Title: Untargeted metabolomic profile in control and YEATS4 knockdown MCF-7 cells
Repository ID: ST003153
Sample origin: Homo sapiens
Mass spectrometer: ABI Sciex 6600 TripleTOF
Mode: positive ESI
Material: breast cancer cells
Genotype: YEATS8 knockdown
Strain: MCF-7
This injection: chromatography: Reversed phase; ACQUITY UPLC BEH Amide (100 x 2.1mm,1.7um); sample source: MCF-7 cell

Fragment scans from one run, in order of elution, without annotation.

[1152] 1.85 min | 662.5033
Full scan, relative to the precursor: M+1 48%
# mass	intensity
67.0536	3
121.1003	3
184.0779	36
311.2690	3
521.4702	100
650.5090	7

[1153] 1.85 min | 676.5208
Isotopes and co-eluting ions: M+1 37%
# mass	intensity
184.0798	100
676.5215	36

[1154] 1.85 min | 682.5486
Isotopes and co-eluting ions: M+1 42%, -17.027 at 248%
# mass	intensity
86.0994	3
177.1148	3
184.0798	96
185.0841	6
186.0854	5
535.4914	4
665.4947	3
674.4505	3
676.5251	100

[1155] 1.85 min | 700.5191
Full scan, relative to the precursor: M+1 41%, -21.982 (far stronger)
# mass	intensity
86.0994	7
146.9915	8
184.0817	11
185.0898	1
413.2297	1
450.3229	1
495.4581	5
517.4471	12
559.4916	1
641.4436	37
700.5161	100

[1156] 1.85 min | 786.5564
# mass	intensity
184.0779	100
641.4436	6
700.5197	20

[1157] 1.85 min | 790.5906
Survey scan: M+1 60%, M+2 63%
# mass	intensity
103.1001	2
184.0798	63
339.3140	4
645.5612	2
649.5559	16
688.4683	2
756.5939	4
772.5846	5
786.6363	100
790.5908	27

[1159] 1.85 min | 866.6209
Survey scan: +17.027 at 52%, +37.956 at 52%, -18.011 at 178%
# mass	intensity
184.0855	100
185.0879	25
199.2568	25
212.2167	25
242.1373	50
262.0484	25
264.0405	25
271.2413	25
285.8407	25
300.6985	25
304.1985	25
314.0522	25
314.6901	25
316.3426	25
339.3165	25
379.2645	25
413.3412	25
415.1460	25
454.0016	25
465.1821	25
468.4614	25
478.4270	25
489.8216	25
497.5970	25
520.6970	25
531.3951	25
551.6179	25
588.1279	25
725.5872	50
742.5003	50
751.9622	50
781.5952	75
786.6166	25
792.1010	25
831.6169	75
848.6273	50

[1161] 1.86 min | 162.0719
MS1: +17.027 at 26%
# mass	intensity
43.0199	33
49.9872	29
53.0012	29
53.9972	29
55.0224	29
60.0702	29
61.0315	33
66.9270	29
68.0248	29
69.0008	29
71.0506	29
75.9451	29
79.0441	29
80.0543	33
81.0356	33
82.9354	29
89.0452	29
107.0659	67
109.0116	33
112.8825	33
113.0468	29
116.0535	33
116.9788	29
118.0682	33
119.0521	33
120.0478	29
122.0719	29
123.9720	29
125.8979	29
126.1487	29
133.0565	33
134.0798	100
135.0645	67
144.0484	33
145.0436	33
162.0743	100

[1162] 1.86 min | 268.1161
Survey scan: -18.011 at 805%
# mass	intensity
57.0729	9
59.0485	18
62.9367	9
73.0282	18
74.0115	9
81.0495	9
82.0445	27
94.0673	9
98.9795	9
110.0692	9
119.0107	9
122.0797	9
123.0801	18
124.0910	9
125.0934	9
131.9403	9
132.9868	9
136.0642	100
167.0917	9
173.1478	9
180.1746	9
182.9469	8
183.9291	8
191.2197	8
192.0660	8
192.8888	8
193.1231	8
194.1439	8
198.0662	9
210.1579	9
214.9441	9
223.9877	27
229.9540	9
238.1279	9
240.1426	9
264.2208	9

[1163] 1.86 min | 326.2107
# mass	intensity
41.0393	67
57.0686	33
59.0507	33
70.0331	33
74.0986	33
81.0723	33
88.0428	33
91.0509	67
95.0828	33
96.0844	33
99.0816	33
111.0859	33
113.0527	33
114.0666	33
117.0944	100
125.0588	33
131.0749	33
136.0675	67
178.0286	33
183.1047	67
206.1010	33
207.1050	33
215.1358	29
217.8653	29
220.1260	29
221.1572	29
228.8493	29
230.9674	29
231.7819	29
231.9017	29
233.9286	29
234.1177	29
237.8071	29
238.0932	33
266.7190	33
267.0932	33

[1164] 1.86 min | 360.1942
# mass	intensity
61.9671	43
67.0570	43
68.9810	43
70.0978	43
91.0590	50
127.0532	50
139.0559	100
149.0947	50
159.0984	100
163.0831	100
174.2146	50
199.1178	50
224.2170	50
238.2190	50
239.2353	100
251.0171	43
251.1307	43
253.1637	50
259.9889	50
268.3188	100
269.1897	100
271.0953	50
280.1877	100
281.1248	43
282.1035	43
283.0792	43
287.1370	50
297.2236	100
300.1601	100
310.1491	50
315.2236	50
324.1867	50
325.1591	50
326.3970	100
342.1466	50
343.1716	50

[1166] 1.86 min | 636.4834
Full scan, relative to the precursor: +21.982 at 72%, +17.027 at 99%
# mass	intensity
46.9688	40
76.0811	20
109.0630	20
184.0816	100
218.0956	20
226.0938	20
253.8058	20
265.1697	20
266.1776	20
307.9774	20
316.7075	20
325.2453	20
379.9981	20
383.7633	17
384.2453	17
384.4133	17
385.8806	17
386.8033	17
396.6888	20
449.2586	17
460.7609	20
464.0277	17
466.5529	17
466.6713	17
467.3273	17
470.1448	17
470.5746	17
472.0665	17
476.9861	17
478.3530	17
488.2488	20
495.4579	40
523.0726	20
574.9410	20
591.3596	20
608.4114	20

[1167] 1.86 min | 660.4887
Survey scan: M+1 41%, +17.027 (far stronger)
# mass	intensity
44.0501	5
47.9184	5
60.9360	5
85.9938	5
119.9370	11
184.0835	39
206.9028	5
213.2230	5
243.9952	5
286.7418	5
317.3857	5
346.7842	5
364.8839	5
371.2929	5
378.2031	5
422.6617	5
467.3637	5
467.6646	5
468.8567	5
469.2676	5
472.3383	5
473.0533	5
473.6893	5
474.8401	5
477.3331	5
477.8152	5
479.0387	5
483.3330	5
486.1518	5
488.6526	5
491.9012	5
495.4735	5
517.4469	11
519.4501	100
625.4313	5
636.4238	5

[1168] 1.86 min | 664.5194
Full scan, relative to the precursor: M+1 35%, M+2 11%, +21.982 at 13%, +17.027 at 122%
# mass	intensity
184.0797	100
519.4661	3
523.4937	4
608.4287	3
664.5231	35

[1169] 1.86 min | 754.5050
# mass	intensity
86.0968	7
146.9863	9
184.0816	100
262.0665	4
361.2875	5
523.4808	5
549.4940	5
571.4922	13
613.5422	4
664.5195	12
695.4772	34
752.2355	4

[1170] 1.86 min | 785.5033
# mass	intensity
184.0778	100
185.0821	19
186.0834	3
339.2879	3
437.4460	3
571.5023	3
613.5352	3
626.5495	5
644.5508	9
695.5069	9
700.5120	10
726.4654	3
754.5731	72
767.5417	3

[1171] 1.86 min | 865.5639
# mass	intensity
184.0759	43
185.0782	12
187.0816	6
195.0497	6
197.1002	6
218.0375	6
230.0862	6
236.0484	12
248.9285	6
254.8413	6
262.0528	12
291.0702	6
302.0793	6
307.1985	6
309.2711	6
349.0333	6
350.7446	6
353.9921	6
394.8240	6
450.3167	6
466.5104	6
478.0211	6
482.9129	12
493.3455	6
513.2739	12
520.6615	6
523.4873	6
555.9567	6
569.6157	6
576.5259	6
644.5829	12
700.5269	24
726.5563	12
780.6129	30
785.6036	100
847.5955	18

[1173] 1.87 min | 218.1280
# mass	intensity
58.9989	2
65.0389	2
74.0272	3
86.9976	2
91.0549	2
114.1357	2
118.0712	13
128.0531	4
130.0712	4
145.0808	100
146.0643	5
147.0613	25
156.0764	3
157.0822	9
173.0849	2

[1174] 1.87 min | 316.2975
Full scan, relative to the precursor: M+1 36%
# mass	intensity
60.0463	78
67.0547	47
71.0861	16
82.0661	16
86.9910	16
88.0824	16
91.0509	16
93.0749	16
95.0800	16
97.0636	16
108.0556	16
111.0845	16
118.0727	16
130.0648	47
136.0708	16
145.0825	100
147.0579	47
155.0597	16
157.0822	31
159.0949	31
183.1485	16
207.9229	16
214.2236	16
226.2481	13
228.7621	13
250.2673	31
255.8271	16
256.1082	47
257.1167	16
260.2473	16
262.2712	16
270.0874	16
271.1347	16
278.2668	31
280.2771	47
299.1262	31

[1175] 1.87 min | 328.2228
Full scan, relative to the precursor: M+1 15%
# mass	intensity
41.0402	50
57.0708	75
58.0635	25
69.0732	25
70.0308	50
85.0593	25
98.9879	100
101.0102	25
126.0572	25
127.0579	25
138.0583	75
145.1012	25
147.1022	25
149.0243	50
150.0606	25
156.0605	25
158.0843	25
160.0624	75
166.0542	25
180.0690	75
181.0529	25
182.1248	50
184.1426	50
192.1381	25
194.1263	50
198.0939	50
208.1397	50
210.1274	25
222.0841	25
226.1149	25
232.1072	25
236.1261	25
247.1777	25
254.1530	50
256.0902	25
328.2251	100

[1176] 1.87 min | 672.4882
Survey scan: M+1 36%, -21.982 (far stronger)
# mass	intensity
42.0384	20
85.0477	20
151.0971	20
184.0759	100
265.1857	20
415.7330	20
440.3077	20
447.3186	20
474.1512	17
477.3177	17
478.7957	17
479.1617	17
479.8449	17
480.2452	17
481.1788	20
482.0393	17
482.1658	17
484.8914	17
487.9848	17
489.4109	20
491.3154	17
491.9106	17
492.4250	17
493.3174	17
496.2872	17
501.1172	17
502.0425	17
502.1968	17
504.1798	17
504.7890	17
544.8162	20
554.1952	20
566.2097	20
603.4817	20
613.4133	60
660.4103	20

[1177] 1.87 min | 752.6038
# mass	intensity
48.9188	5
86.0994	16
133.0889	5
146.9880	16
184.0759	100
185.0840	5
221.8035	5
226.9759	5
243.2845	5
301.8791	5
343.8462	5
357.1509	5
399.8553	5
444.2208	5
477.3361	5
509.3175	5
518.3008	5
522.3271	5
524.2625	5
531.4628	5
547.4995	5
553.3519	5
569.4816	27
577.3496	5
577.5252	5
593.4325	16
596.0578	5
598.9537	5
604.1827	5
611.5248	27
613.3820	5
614.4162	5
618.7155	5
621.4206	5
672.4989	11
693.4773	79

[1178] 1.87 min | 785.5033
# mass	intensity
86.1007	3
98.9865	3
184.0816	100
185.0782	13
569.5050	3
611.4970	3
641.4397	3
644.5579	7
693.4736	5
700.5157	10
726.4995	3
728.5578	3
752.5516	30
767.5689	3
783.1711	3

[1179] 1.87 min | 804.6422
# mass	intensity
69.0008	3
123.0069	3
171.8392	3
184.0816	100
185.0840	11
245.9265	3
313.0690	3
389.8635	5
450.3137	3
476.3449	3
494.3448	3
532.2828	3
536.6690	3
547.4929	3
591.3220	3
605.6171	3
613.3959	3
621.5327	5
623.0191	3
631.8796	3
644.5651	5
649.5591	3
663.5489	3
678.4379	3
700.5529	3
726.5563	3
727.4809	3
745.5245	5
747.4943	3
760.5222	3
778.4312	3
784.6152	3
785.6075	49
786.6595	5
787.7557	3
791.9661	3

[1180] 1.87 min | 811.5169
# mass	intensity
184.0778	100
185.0821	14
186.0853	9
223.2206	5
262.0551	9
357.7302	5
359.2682	9
361.2982	5
391.4829	5
433.0774	5
453.9055	5
525.3249	4
525.6213	4
528.6124	4
602.1119	4
603.5093	4
604.5524	4
605.8835	4
606.1118	4
624.4266	5
670.5760	9
676.4846	5
705.0610	5
710.5197	5
726.5487	19
734.4913	5
745.4745	5
762.5544	5
765.5806	5
775.5245	5
786.6438	5
794.5033	5
794.8757	5
795.5336	5
804.5889	37
809.0918	5

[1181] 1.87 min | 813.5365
# mass	intensity
161.8811	15
164.0051	15
184.0797	59
185.0840	29
210.9226	15
296.3375	15
361.3008	15
362.3060	15
452.3380	29
453.3548	15
459.7900	15
488.3171	15
502.3417	15
503.3155	15
576.0064	13
581.0532	13
581.9512	13
584.8093	15
585.5198	13
587.3099	13
612.5922	15
654.5222	15
670.5069	15
671.5371	15
672.5828	44
715.4769	15
726.5487	15
728.5730	44
733.5964	15
754.5037	15
755.5772	15
756.5665	29
770.5075	15
795.4940	15
811.1278	15
811.6362	100

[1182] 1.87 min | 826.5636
# mass	intensity
133.0841	25
184.0835	100
187.9264	25
221.8098	25
262.0596	25
278.0699	25
361.2982	25
373.8184	25
502.3165	25
519.5814	21
540.6385	25
608.5709	21
609.8335	21
610.1354	21
611.1356	21
611.7299	21
613.3785	21
613.5457	21
616.2953	21
627.9011	25
667.5479	25
678.5331	25
700.4859	50
702.5145	25
728.5540	50
733.5812	25
741.5773	50
756.5703	50
767.4988	50
769.1778	25
794.4835	25
808.4922	50
808.6161	75
809.4116	25
809.5676	25
813.6514	50

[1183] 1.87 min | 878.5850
# mass	intensity
42.9563	33
184.0873	67
191.8713	33
211.2064	33
280.9928	33
289.3392	33
322.8798	33
372.7133	33
408.1827	33
411.4260	33
428.7073	33
445.1929	33
500.7555	33
526.8593	33
568.3519	33
571.8484	33
577.5184	33
578.5389	33
594.3503	33
605.5618	33
629.1095	29
637.8356	29
645.4645	29
648.8609	29
649.3944	29
732.5805	33
741.5008	33
754.5654	100
767.4755	33
780.6089	33
819.4985	33
826.4127	33
826.6633	67
836.7551	33
860.5658	67
861.6050	67

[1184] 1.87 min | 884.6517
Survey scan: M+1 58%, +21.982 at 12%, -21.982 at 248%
# mass	intensity
184.0816	83
244.0809	6
287.7064	6
287.8518	6
495.2014	6
512.4846	5
513.9841	5
514.3952	5
537.2226	6
610.5590	5
613.3298	5
614.2629	5
614.4232	5
615.7755	5
617.0561	5
617.7266	5
618.0898	5
618.7819	5
621.0283	5
622.7841	5
623.1875	5
625.9586	5
627.2955	5
630.1816	5
631.2192	5
741.5084	6
743.6147	6
780.5893	6
813.1664	6
833.6440	6
860.6936	6
866.5541	6
867.5597	6
878.5638	12
880.5436	6
884.6561	100

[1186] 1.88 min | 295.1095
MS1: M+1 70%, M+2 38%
# mass	intensity
40.0167	33
41.0339	33
102.0382	33
120.0848	67
136.0659	33
149.0294	33
178.0718	33
192.1147	33
206.0687	29
206.1938	29
211.8564	29
212.0753	29
214.8535	29
215.9156	29
216.2503	29
217.0446	29
218.0998	29
219.8279	29
220.0176	29
220.2219	29
220.8919	29
221.0256	29
222.1322	29
223.1094	33
223.7480	33
223.9393	33
224.1497	33
224.9604	29
225.8952	67
226.0917	67
226.2840	100
226.9695	33
263.8737	33
268.8094	33
277.0911	33
291.7803	33
